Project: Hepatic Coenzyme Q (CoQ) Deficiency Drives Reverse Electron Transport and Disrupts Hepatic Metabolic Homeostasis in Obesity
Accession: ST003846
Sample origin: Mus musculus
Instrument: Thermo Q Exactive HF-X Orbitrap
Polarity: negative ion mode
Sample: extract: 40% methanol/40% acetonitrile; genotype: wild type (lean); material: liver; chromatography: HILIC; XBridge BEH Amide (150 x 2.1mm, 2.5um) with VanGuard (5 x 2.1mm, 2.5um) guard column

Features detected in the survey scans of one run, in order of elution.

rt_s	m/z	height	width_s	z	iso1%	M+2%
119	205.835	4.6e4	7	-	-	-
119	274.716	3.2e4	9	-	-	-
119	181.867	2.9e4	7	-	-	-
119	203.836	2.7e4	9	-	-	-
119	181.960	2.3e4	44	-	-	-
119	216.945	2.3e4	35	-	-	-
119	595.289	1.9e4	5	-	-	-
119	324.659	1.7e4	5	-	-	-
119	100.904	1.7e4	26	-	-	-
119	160.849	1.6e4	9	-	-	-
120	156.872	1.4e5	7	-	-	-
120	409.236	1.0e5	5	-	-	-
120	289.795	9.8e4	5	-	-	-
120	293.791	9.7e4	7	-	-	-
120	272.944	9.3e4	5	-	-	-
120	374.992	8.8e4	41	-	-	-
120	171.848	8.6e4	7	-	-	-
120	142.917	6.9e4	5	-	-	-
120	201.822	6.5e4	5	-	-	-
120	140.919	6.2e4	4	-	-	-
120	160.868	4.9e4	8	-	-	-
120	313.696	4.8e4	5	-	-	-
120	311.698	4.8e4	5	-	-	-
120	257.176	4.5e4	12	-	-	-
120	226.871	4.2e4	4	-	-	-
120	280.709	3.9e4	9	-	-	-
120	183.865	3.6e4	8	-	-	-
120	456.995	3.5e4	19	-	-	-
120	142.856	3.1e4	7	-	-	-
120	252.970	2.7e4	36	-	-	-
120	216.924	2.3e4	27	-	-	-
120	96.970	1.8e4	18	-	-	-
122	131.072	1.8e5	8	-	-	-
122	95.980	4.9e4	59	-	-	-
123	180.924	1.1e5	8	-	-	-
123	206.082	5.3e4	8	-	-	-
123	181.917	5.2e4	8	-	-	-
123	216.124	1.8e4	8	-	-	-
123	871.694	1.6e4	16	-	-	-
125	76.970	1.5e5	16	-	-	-
